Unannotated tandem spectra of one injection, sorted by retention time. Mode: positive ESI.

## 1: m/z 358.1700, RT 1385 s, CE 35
114.9906(7%)
150.0275(3%)
208.8639(13%)
226.0342(4%)
258.2041(11%)
258.8609(27%)
294.1611(12%)
295.0169(100%)
339.7228(8%)
340.7880(49%)

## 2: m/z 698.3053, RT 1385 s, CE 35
464.5451(41%)
479.0842(33%)
527.9529(100%)
680.7259(41%)

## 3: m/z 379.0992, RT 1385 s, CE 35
247.0403(66%)
261.1032(43%)
278.9772(20%)
285.1206(42%)
288.1487(19%)
288.9527(27%)
331.2830(21%)
355.7684(30%)
360.7536(100%)
367.0403(19%)

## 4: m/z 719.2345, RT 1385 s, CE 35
394.9021(100%)
500.7448(72%)
527.2020(73%)
536.5900(30%)
557.1998(22%)
569.4634(30%)
586.3598(18%)
587.1309(14%)
606.0114(55%)
701.0300(43%)

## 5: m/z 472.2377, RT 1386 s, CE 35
258.8438(10%)
264.0444(53%)
294.9344(12%)
301.9293(6%)
322.9117(8%)
368.0126(100%)
395.1881(13%)
406.1753(5%)
425.0934(45%)
426.1448(18%)

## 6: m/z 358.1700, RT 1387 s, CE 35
115.0068(8%)
150.0143(3%)
151.0110(3%)
208.9789(10%)
258.2071(6%)
258.8120(30%)
294.1624(15%)
294.8957(100%)
339.8267(9%)
340.7092(43%)

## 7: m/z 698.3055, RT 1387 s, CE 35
373.2119(30%)
376.3535(24%)
391.0869(47%)
472.2716(34%)
518.9090(45%)
530.6177(100%)
534.1425(37%)

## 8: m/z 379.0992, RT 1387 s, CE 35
179.2160(24%)
230.9809(24%)
247.2224(74%)
259.1323(23%)
261.0730(27%)
278.7951(53%)
301.1206(40%)
307.1468(25%)
318.9584(42%)
361.2578(100%)

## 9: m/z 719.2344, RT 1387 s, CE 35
259.1053(38%)
373.3687(37%)
378.9337(23%)
425.2690(58%)
541.2103(60%)
557.1296(46%)
585.1695(18%)
601.6060(100%)
628.4709(92%)
701.3307(20%)

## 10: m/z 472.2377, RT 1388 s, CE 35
174.1155(8%)
264.0854(59%)
295.0151(16%)
302.1332(9%)
323.0092(7%)
324.1414(6%)
368.0157(100%)
395.1129(21%)
425.2284(15%)
426.0782(23%)

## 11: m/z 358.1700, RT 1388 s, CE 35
114.9956(6%)
150.0498(3%)
151.1645(3%)
208.8665(11%)
257.9933(5%)
258.8481(29%)
294.0391(9%)
294.9806(100%)
339.8243(7%)
340.8105(45%)

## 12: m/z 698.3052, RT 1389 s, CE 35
281.0742(53%)
295.0776(16%)
338.4142(12%)
500.1857(20%)
508.0412(22%)
536.1881(81%)
580.2538(15%)
584.1193(100%)
680.0010(43%)

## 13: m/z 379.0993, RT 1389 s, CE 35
229.9385(18%)
243.1512(26%)
246.9904(72%)
261.0378(33%)
277.1183(35%)
321.0420(23%)
332.1289(19%)
333.0701(26%)
360.3409(46%)
361.1058(100%)

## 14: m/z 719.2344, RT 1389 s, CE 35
355.1666(100%)
394.8699(17%)
534.2357(89%)
570.9755(94%)
701.0898(92%)

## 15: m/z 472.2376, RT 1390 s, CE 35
258.0896(6%)
264.0612(54%)
295.0136(17%)
323.0716(8%)
339.8506(8%)
367.9458(100%)
395.1630(26%)
425.1882(27%)
426.2581(26%)
454.2778(7%)

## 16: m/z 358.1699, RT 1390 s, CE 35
114.9379(9%)
151.1331(6%)
178.8371(3%)
208.9396(13%)
258.2300(12%)
258.8771(32%)
295.0093(100%)
339.3019(4%)
339.9889(8%)
340.7049(53%)

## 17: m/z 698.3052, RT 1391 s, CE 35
348.1054(48%)
483.1904(77%)
521.3900(33%)
534.4824(47%)
549.8741(88%)
633.8048(50%)
651.4389(85%)
652.3970(52%)
670.6077(100%)
680.6608(59%)

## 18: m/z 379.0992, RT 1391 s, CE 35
230.0528(16%)
243.1067(17%)
247.1677(100%)
260.9044(18%)
277.1395(22%)
298.2479(19%)
319.0219(16%)
333.1753(23%)
360.1590(19%)
361.1512(97%)

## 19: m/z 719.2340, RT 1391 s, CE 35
361.2514(40%)
378.2442(39%)
402.3672(28%)
426.9666(72%)
515.7559(86%)
526.6608(82%)
579.3218(71%)
587.2830(51%)
616.9415(26%)
701.6511(100%)

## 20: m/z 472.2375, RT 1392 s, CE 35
264.1955(68%)
295.2600(8%)
302.1908(7%)
323.0152(8%)
339.9147(8%)
367.0818(7%)
368.0816(100%)
395.1143(20%)
425.1713(39%)
426.2547(29%)

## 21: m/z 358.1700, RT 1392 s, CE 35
114.9818(8%)
150.0016(3%)
151.0718(4%)
178.9200(3%)
208.9589(12%)
226.0194(4%)
258.1006(5%)
258.7913(40%)
294.3303(31%)
295.0513(100%)

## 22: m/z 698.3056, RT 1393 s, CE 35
396.9380(100%)
446.0736(53%)
460.1126(28%)
475.9527(38%)
500.2775(27%)
526.6406(85%)
528.2219(54%)
621.4285(47%)
651.8870(40%)
680.0670(47%)

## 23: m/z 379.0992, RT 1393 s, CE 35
180.9902(31%)
223.1449(25%)
247.1560(54%)
261.0154(24%)
265.0446(25%)
275.8582(49%)
289.1525(30%)
290.7215(26%)
332.3134(33%)
360.9792(100%)

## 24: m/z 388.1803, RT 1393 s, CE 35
127.0123(3%)
144.9727(13%)
162.9116(32%)
208.7722(100%)
324.9103(54%)
369.2016(3%)
369.8546(2%)
370.6720(24%)

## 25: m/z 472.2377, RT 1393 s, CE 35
259.2362(6%)
264.0070(60%)
294.9836(18%)
302.1209(8%)
339.7898(11%)
368.0276(100%)
395.0650(15%)
425.1677(24%)
426.2751(22%)
453.4892(6%)

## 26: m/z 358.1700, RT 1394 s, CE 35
115.0061(4%)
150.0561(3%)
151.0950(3%)
208.9714(7%)
226.0030(3%)
257.8270(3%)
258.7977(32%)
294.8256(100%)
339.9507(7%)
340.8026(43%)

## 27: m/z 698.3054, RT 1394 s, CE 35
196.8348(39%)
446.2295(58%)
526.6738(32%)
561.3035(23%)
566.7491(67%)
570.1335(71%)
600.1146(15%)
638.7855(100%)
654.0440(46%)
688.9600(36%)

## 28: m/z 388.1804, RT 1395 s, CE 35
126.9733(4%)
144.9892(11%)
162.8684(30%)
208.8025(100%)
324.9077(61%)
369.3631(5%)
370.7076(28%)

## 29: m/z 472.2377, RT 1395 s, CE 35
259.0004(9%)
264.0210(79%)
294.9183(23%)
323.0011(10%)
368.0656(100%)
395.2079(22%)
424.5221(7%)
425.1979(61%)
426.2531(25%)
454.3636(6%)

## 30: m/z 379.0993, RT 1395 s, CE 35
247.0385(66%)
260.9341(27%)
276.1029(38%)
277.0030(52%)
278.9226(27%)
287.9811(22%)
289.1623(59%)
312.9503(29%)
333.1888(24%)
361.0290(100%)

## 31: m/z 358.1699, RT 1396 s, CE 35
115.0013(9%)
151.0639(4%)
178.9233(4%)
208.8621(20%)
258.0531(12%)
258.8329(36%)
276.9033(3%)
295.1235(100%)
339.7768(13%)
340.7130(65%)

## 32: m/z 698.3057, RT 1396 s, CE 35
358.2822(20%)
365.9031(12%)
489.9987(38%)
515.0887(21%)
563.4402(97%)
572.4172(100%)
596.2125(46%)
652.1121(29%)
662.0084(24%)
680.2339(18%)

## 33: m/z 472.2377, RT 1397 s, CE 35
174.1047(11%)
264.1748(93%)
294.8812(25%)
323.0872(21%)
339.6684(13%)
367.3985(19%)
368.1067(93%)
394.9938(21%)
425.1761(100%)
426.0906(24%)

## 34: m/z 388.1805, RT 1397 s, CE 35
126.9323(3%)
144.9818(16%)
162.9216(27%)
208.7845(100%)
324.9917(53%)
370.0199(10%)
370.8223(21%)

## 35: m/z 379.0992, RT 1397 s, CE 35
136.9869(20%)
247.1138(69%)
260.9961(36%)
272.2923(18%)
277.0795(33%)
297.2764(16%)
306.7375(17%)
320.9118(17%)
361.1640(100%)
367.4102(25%)

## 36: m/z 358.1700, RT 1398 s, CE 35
114.9483(7%)
151.1011(5%)
178.8263(4%)
209.0368(13%)
226.1144(4%)
258.0988(9%)
258.7964(38%)
295.0124(100%)
339.8183(9%)
340.7130(53%)

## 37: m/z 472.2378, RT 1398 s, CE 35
264.0922(89%)
294.8794(25%)
323.0779(10%)
339.8983(12%)
366.9189(11%)
368.0432(100%)
395.2941(25%)
405.9384(14%)
425.0371(28%)
426.1943(24%)

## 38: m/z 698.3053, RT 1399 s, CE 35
313.9199(25%)
357.6764(26%)
396.1101(86%)
413.9193(36%)
518.2490(67%)
600.3136(69%)
612.4217(70%)
639.5285(74%)
653.8821(93%)
665.7315(100%)

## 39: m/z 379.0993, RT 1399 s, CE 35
182.0742(58%)
247.1466(86%)
278.9404(50%)
319.0451(45%)
332.7027(54%)
342.6594(47%)
351.0963(50%)
360.2099(76%)
361.1151(100%)
370.9107(74%)

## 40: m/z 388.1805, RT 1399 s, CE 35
127.0563(2%)
144.9738(15%)
162.9117(36%)
208.2009(13%)
208.9572(100%)
325.0678(56%)
369.2871(5%)
370.2349(18%)
370.9031(17%)

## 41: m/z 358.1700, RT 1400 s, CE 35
114.9852(9%)
149.9796(3%)
151.0807(5%)
178.7912(4%)
209.0439(9%)
258.1078(11%)
258.9236(30%)
294.3205(26%)
294.9650(100%)
339.2715(4%)

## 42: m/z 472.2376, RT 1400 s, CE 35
174.0569(11%)
258.7957(9%)
264.1615(100%)
295.0145(33%)
339.9808(15%)
367.2999(10%)
368.0804(44%)
395.1749(9%)
425.1155(49%)
426.1140(29%)

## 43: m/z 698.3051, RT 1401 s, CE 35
434.2722(61%)
491.1257(79%)
552.2903(84%)
566.1885(98%)
566.9689(87%)
571.5962(85%)
620.1315(89%)
662.2520(78%)
679.6237(88%)
680.2971(100%)

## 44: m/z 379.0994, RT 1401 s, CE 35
231.1161(16%)
247.0790(61%)
261.2176(35%)
288.9256(31%)
291.1223(24%)
319.0875(20%)
333.0711(32%)
343.1202(22%)
360.3279(56%)
361.1509(100%)

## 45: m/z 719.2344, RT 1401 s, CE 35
467.1096(96%)
472.3762(53%)
499.2422(78%)
511.2557(79%)
538.8521(65%)
630.2508(80%)
665.4194(68%)
683.0664(100%)
691.0735(53%)
701.4581(65%)

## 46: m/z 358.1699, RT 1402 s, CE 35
114.9509(9%)
133.0529(2%)
150.0959(4%)
151.0581(3%)
179.0098(2%)
208.9059(16%)
225.9961(5%)
240.9416(3%)
295.0579(100%)
339.3610(4%)

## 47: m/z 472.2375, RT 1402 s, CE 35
259.0290(18%)
264.2193(100%)
294.9641(24%)
324.2046(8%)
339.7435(10%)
367.9894(62%)
395.1648(16%)
425.1706(36%)
426.0890(17%)
454.3743(9%)

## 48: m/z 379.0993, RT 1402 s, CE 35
136.9149(18%)
230.9732(18%)
247.0709(55%)
276.9518(16%)
291.1693(16%)
322.9156(14%)
332.2959(16%)
342.9637(18%)
361.1849(100%)
369.2099(15%)

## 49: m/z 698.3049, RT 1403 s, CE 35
418.2355(29%)
511.2505(46%)
520.5237(59%)
528.5903(55%)
536.0847(11%)
554.4210(32%)
635.8809(43%)
653.4910(100%)
662.5208(50%)
680.3233(89%)

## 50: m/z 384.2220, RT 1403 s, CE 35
131.9863(100%)
263.1863(2%)
264.1584(3%)
366.2543(6%)

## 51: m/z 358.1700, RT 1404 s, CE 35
114.9381(8%)
151.0474(4%)
208.9447(15%)
240.9036(4%)
257.9106(5%)
258.7720(34%)
295.0849(100%)
339.4000(6%)
340.0344(4%)
340.6613(69%)

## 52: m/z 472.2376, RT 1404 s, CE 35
174.0841(12%)
258.8196(18%)
264.0725(100%)
295.1017(21%)
322.9229(8%)
339.7917(9%)
368.0066(36%)
395.2260(10%)
424.9868(32%)
426.1999(12%)

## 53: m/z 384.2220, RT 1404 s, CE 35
132.0483(100%)
263.1245(3%)
264.1676(2%)
280.1953(2%)
365.3130(4%)
366.2243(6%)

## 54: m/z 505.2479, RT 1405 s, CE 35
252.9492(100%)
281.2267(11%)
333.9318(21%)
343.2484(9%)
370.3969(8%)
414.6705(42%)
415.3756(17%)
438.1882(16%)
454.3450(9%)
459.2840(31%)

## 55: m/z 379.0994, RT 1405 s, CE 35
180.9631(44%)
216.8905(32%)
247.1513(58%)
261.0027(36%)
307.1627(37%)
319.0530(31%)
333.1601(29%)
360.1999(24%)
361.1402(100%)
369.4096(32%)

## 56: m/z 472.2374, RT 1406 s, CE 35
174.1475(12%)
258.8694(10%)
264.0785(100%)
294.7916(25%)
323.2110(9%)
368.0349(26%)
395.1303(9%)
425.2224(35%)
426.2158(25%)
454.3882(9%)

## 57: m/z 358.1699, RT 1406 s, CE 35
114.9526(8%)
149.9973(3%)
151.1155(7%)
178.9457(3%)
208.8431(15%)
258.0775(8%)
258.7882(36%)
294.3027(26%)
294.9886(100%)
340.7422(68%)

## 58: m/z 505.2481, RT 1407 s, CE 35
205.0203(16%)
252.9766(100%)
289.1380(16%)
355.3591(12%)
414.9754(22%)
451.2683(12%)
459.3620(18%)
469.1216(31%)
487.4120(51%)
496.5172(23%)

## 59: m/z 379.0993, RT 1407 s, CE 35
230.9760(24%)
247.0831(24%)
260.7903(37%)
274.0530(20%)
278.7975(30%)
313.0229(20%)
331.9581(22%)
360.0961(57%)
361.1029(100%)
362.3399(14%)

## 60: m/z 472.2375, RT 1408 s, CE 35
259.1061(7%)
264.0112(100%)
294.9807(26%)
339.8305(14%)
368.1028(27%)
395.1980(11%)
425.0893(21%)
426.1435(9%)
454.0854(5%)
454.7589(9%)

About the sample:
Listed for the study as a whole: Petroselinum crispum, blank sample
Acquired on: LTQ-FT (Thermo Fisher Scientific)
Run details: cultivar: Paramount; tissue: shoot; organism: Petroselinum crispum
Project: LC-MS analysis of parsley
Accession: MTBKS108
